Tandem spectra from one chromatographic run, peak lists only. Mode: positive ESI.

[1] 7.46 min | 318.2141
strong (>30%): 318.2155
medium (5-30%): 105.0359 106.0396 145.0225 149.0637 150.0669 161.0707 163.0317 181.0439 183.0817 189.0471 205.0964 207.0591 225.0702 227.1126 233.0762 251.0872 277.1046 296.2036 296.7052
weak (<5%): 100.9924 119.0048 137.0182 139.0364 139.0593 148.0606 208.0626 234.0786 252.0917 252.1733 259.0880 278.1033 295.1197 296.1629 301.2167 303.1266

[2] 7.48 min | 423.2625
strong (>30%): 152.9993 162.9838 180.9949
medium (5-30%): 134.9880 199.0060
weak (<5%): 106.9925 154.0029 163.9870 171.0099 181.9984 182.9990 237.0593 255.0702 311.1347

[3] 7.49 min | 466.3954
strong (>30%): 89.0623 133.0899 180.9949 188.0763
medium (5-30%): 71.0877 85.1032 107.0731 134.0935 146.0638 151.1021 152.9995 159.0969 161.0702 162.9839 177.1176 183.2160 189.0799 195.1297 199.0051 205.1037 237.0587 239.1571 252.1742 253.1757 283.1837 311.1335
weak (<5%): 87.0446 90.0664 97.1027 99.1191 111.1188 134.9883 144.0854 221.1437 318.2154 333.1945

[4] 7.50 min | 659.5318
strong (>30%): 89.0619 133.0895 177.1172
medium (5-30%): 85.1034 87.0467 113.1356 117.0942 127.1514 131.0731 134.0928 183.2162 221.1443 227.2444 271.2699 315.2981 450.2968 459.2918 641.5027 642.5081 659.5295
weak (<5%): 71.0874 90.0648 99.1194 111.1204 135.1043 141.1682 175.1006 178.1225 265.1746 283.1841 327.2111 371.2372 406.2704 415.2647 450.8008 460.2953

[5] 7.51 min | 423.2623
strong (>30%): 152.9989 162.9837 180.9948
medium (5-30%): 134.9876 199.0058
weak (<5%): 89.0620 106.9916 133.0898 154.0023 163.9866 171.0112 181.9981 237.0592 255.0699 311.1345

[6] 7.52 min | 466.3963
strong (>30%): 89.0621 133.0892 180.9941 188.0752
medium (5-30%): 71.0877 85.1041 90.0656 134.0937 146.0623 151.1007 159.0965 177.1172 183.2155 189.0796 195.1284 199.0055 205.1014 237.0579 239.1555 252.1736 283.1863
weak (<5%): 87.0457 95.0871 97.1038 99.1192 107.0731 111.1211 113.1357 117.0948 127.1512 152.9998 160.0985 161.0699 162.9838 178.1203 253.1739

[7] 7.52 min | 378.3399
strong (>30%): 89.0616 133.0893 195.1286
medium (5-30%): 71.0885 85.1036 131.0904 134.0920 145.1053 147.1227 151.1002 159.1235 177.1183 230.1558
weak (<5%): 69.0683 81.0731 90.0637 98.9776 107.0722 109.1059 135.1208 149.0640 157.1066 173.1367 251.0887

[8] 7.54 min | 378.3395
strong (>30%): 85.1036 89.0620 133.0890 195.1288
medium (5-30%): 71.0860 90.0663 97.1034 145.1055 151.0989 177.1181 196.1317
weak (<5%): 83.0886 95.0876 105.0726 107.0704 131.0892 134.0935 139.0552 147.1214 159.1218 161.1395 185.1376 230.1557 277.1063

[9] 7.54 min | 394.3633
strong (>30%): 89.0624 133.0893 155.0146 195.1284
medium (5-30%): 71.0894 85.1021 90.0645 95.0892 98.9851 99.1201 103.0417 105.0715 107.0751 109.1051 127.1524 134.0941 138.0357 139.0555 147.1205 151.1010 157.1059 177.1164 194.1240 196.1300 207.0569 230.1587 251.0885 276.2375 277.1023 348.3011 376.2918 377.3430 391.7676 392.2928

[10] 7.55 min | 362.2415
strong (>30%): 362.2433
medium (5-30%): 105.0362 161.0685 163.0320 181.0431 183.0830 205.0971 207.0591 227.1102 233.0754 249.1263 251.0859 271.1383 277.1027 321.1297 340.2288
weak (<5%): 139.0551 145.0230 174.0763 189.0482 196.0921 225.0732 234.0763 252.1687 259.0935 274.1865 278.1065 295.1136 296.1944 303.1162 318.2139 319.2280 340.7270

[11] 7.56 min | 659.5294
strong (>30%): 89.0615 133.0893 177.1167
medium (5-30%): 71.0874 85.1031 113.1351 117.0939 127.1514 134.0923 183.2157 221.1445 227.2426 265.1714 271.2701 315.2976 459.2910 641.5005 642.5041 659.5308
weak (<5%): 87.0460 97.1033 99.1184 111.1198 131.0734 141.1674 175.1001 178.1206 184.2193 239.1558 272.2755 309.2002 327.2105 415.2651 460.2936 597.4709 643.5049

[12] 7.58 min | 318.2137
strong (>30%): 149.0634 207.0593 251.0874 318.2141
medium (5-30%): 105.0358 106.0382 139.0562 145.0228 150.0673 161.0685 163.0325 181.0424 183.0823 189.0472 205.0970 225.0709 227.1093 233.0767 277.1035 296.2007
weak (<5%): 100.9933 123.0852 148.0587 151.0695 179.1486 205.0445 252.0962 259.0912 295.1187 296.7013 301.2159 303.1125

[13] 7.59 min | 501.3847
strong (>30%): 501.3843
medium (5-30%): 443.3440
weak (<5%): 296.2036 339.2963 444.3463 498.3364 499.3732

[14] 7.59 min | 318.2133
strong (>30%): 149.0637 150.0664 207.0595 251.0855 318.2140
medium (5-30%): 105.0362 106.0384 139.0516 145.0205 161.0682 163.0312 181.0423 183.0813 189.0479 205.0957 225.0687 227.1108 233.0750 277.1039 296.1988
weak (<5%): 119.0069 123.0829 137.0179 151.0695

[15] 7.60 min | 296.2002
strong (>30%): 161.0690 163.0316 183.0829 205.0954 207.0589 233.0757 251.0859 277.1029 296.2010
medium (5-30%): 95.0886 100.9941 109.1025 119.0033 126.0493 137.0162 139.0520 145.0200 148.0610 149.0141 160.0598 181.0434 182.0755 189.0475 208.0659 225.0726 252.0893 255.0787 257.1855 259.0898 274.1866
weak (<5%): 149.0483 174.0778 252.1743 275.1960

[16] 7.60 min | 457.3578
strong (>30%): 457.3587
medium (5-30%): 207.1797 229.1643 233.1584 247.1755 399.3172 437.3521 455.3610
weak (<5%): 95.0883 119.0893 133.1031 135.1194 147.1201 149.1350 151.1162 154.0902 159.1204 163.1507 175.1173 187.1539 189.1682 190.1708 191.1098 207.0659 208.1827 215.1485 216.1541 230.1683 231.1795 234.1638 243.1800 249.1931 257.1986 283.2109 400.3243 438.3561

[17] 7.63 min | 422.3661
strong (>30%): 89.0615 133.0898 152.9989 180.9944
medium (5-30%): 71.0868 85.1029 90.0663 127.1502 134.9904 151.1018 155.0142 162.9831 177.1163 181.9975 195.1267 239.1520 240.1618 361.3181 407.3208
weak (<5%): 107.0846 121.1045 134.0921 196.1270 199.0047 274.1869

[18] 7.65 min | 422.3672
strong (>30%): 89.0616 133.0884 180.9937
medium (5-30%): 71.0879 85.1034 90.0649 134.0914 151.1003 152.9997 155.0134 162.9830 177.1184 183.2165 195.1300 199.0060 239.1553 361.3111
weak (<5%): 72.0912 83.0847 109.1034 127.1506 147.1198 240.1597

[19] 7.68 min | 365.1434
strong (>30%): 317.1851 335.1967 365.1436
medium (5-30%): 318.1877 336.1985
weak (<5%): 107.0893 151.1005 233.0749 243.1014 319.1889 333.1809 337.2091 353.2021 362.2415 362.7291

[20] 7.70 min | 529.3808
strong (>30%): 529.3809
weak (<5%): 89.0609 133.0890 177.1160 245.1053 327.2083 526.3488 527.3653

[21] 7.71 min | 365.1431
strong (>30%): 317.1846 335.1953 365.1433
medium (5-30%): 243.1029 318.1870 336.1989
weak (<5%): 105.0352 177.0110 297.1217 301.1518 321.1765 337.2001 354.2052

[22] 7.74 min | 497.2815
strong (>30%): 497.2820
medium (5-30%): 89.0623 133.0886 155.0129 177.1176 341.3111 395.2125 441.2173 495.3632
weak (<5%): 98.9865 105.0367 135.0479 135.1199 153.0954 184.0792 367.1425 423.2149 442.2211 479.4034 494.3115 495.4383

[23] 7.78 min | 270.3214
strong (>30%): 270.3202
medium (5-30%): 71.0877 85.1032
weak (<5%): 140.0475 149.0127 223.0527

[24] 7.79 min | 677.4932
strong (>30%): 365.1435 677.4946
medium (5-30%): 337.1123
weak (<5%): 133.0881 163.0795 338.1159 366.1492 367.1487 631.4023 674.4586 675.4131 675.4644

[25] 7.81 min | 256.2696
strong (>30%): 256.2691
medium (5-30%): 88.0740 102.0934
weak (<5%): 116.1101 130.1260 172.1711

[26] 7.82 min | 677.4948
strong (>30%): 365.1436 677.4940
medium (5-30%): 337.1120 366.1460
weak (<5%): 133.0866 177.1161 338.1146 339.1143 674.4344 675.4246 675.4775

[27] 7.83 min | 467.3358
strong (>30%): 159.0950 188.0746
medium (5-30%): 130.0676 132.0829 146.0630 160.0981 189.0776 205.1018
weak (<5%): 95.0890 118.0674 133.0883 142.0681 144.0842 147.0673 170.0648 187.0896 190.0816 366.3428 421.3315 449.3147 453.3458 465.3445

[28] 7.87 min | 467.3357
strong (>30%): 159.0951 188.0742
medium (5-30%): 132.0833 146.0629 189.0776 205.1003 383.3381 453.3449 465.3419
weak (<5%): 67.0548 81.0706 95.0884 107.0872 109.1031 118.0687 123.1194 130.0669 133.0920 135.1185 144.0835 147.0661 147.1199 160.0975 170.0630 187.0892 189.1693 190.0766 206.1057 366.3420 367.3125 421.3307 425.3497 435.3354 454.3452

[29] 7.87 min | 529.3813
strong (>30%): 529.3814
weak (<5%): 493.3364 526.3555 526.8534 527.3542

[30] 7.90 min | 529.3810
strong (>30%): 529.3804
weak (<5%): 89.0630 99.0815 117.0939 121.1029 205.1973 245.1042 273.1727 493.3374 526.3494 526.8535 527.3497

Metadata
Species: Homo sapiens
Acquired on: maXis
Preparation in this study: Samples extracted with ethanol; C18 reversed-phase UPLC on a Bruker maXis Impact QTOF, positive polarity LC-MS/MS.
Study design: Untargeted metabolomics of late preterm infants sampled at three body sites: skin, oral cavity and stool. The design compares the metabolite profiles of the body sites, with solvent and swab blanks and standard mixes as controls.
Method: C18 RP-UPLC maXis Impact positive mode
Clinical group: healthy late preterm infant
Material: feces
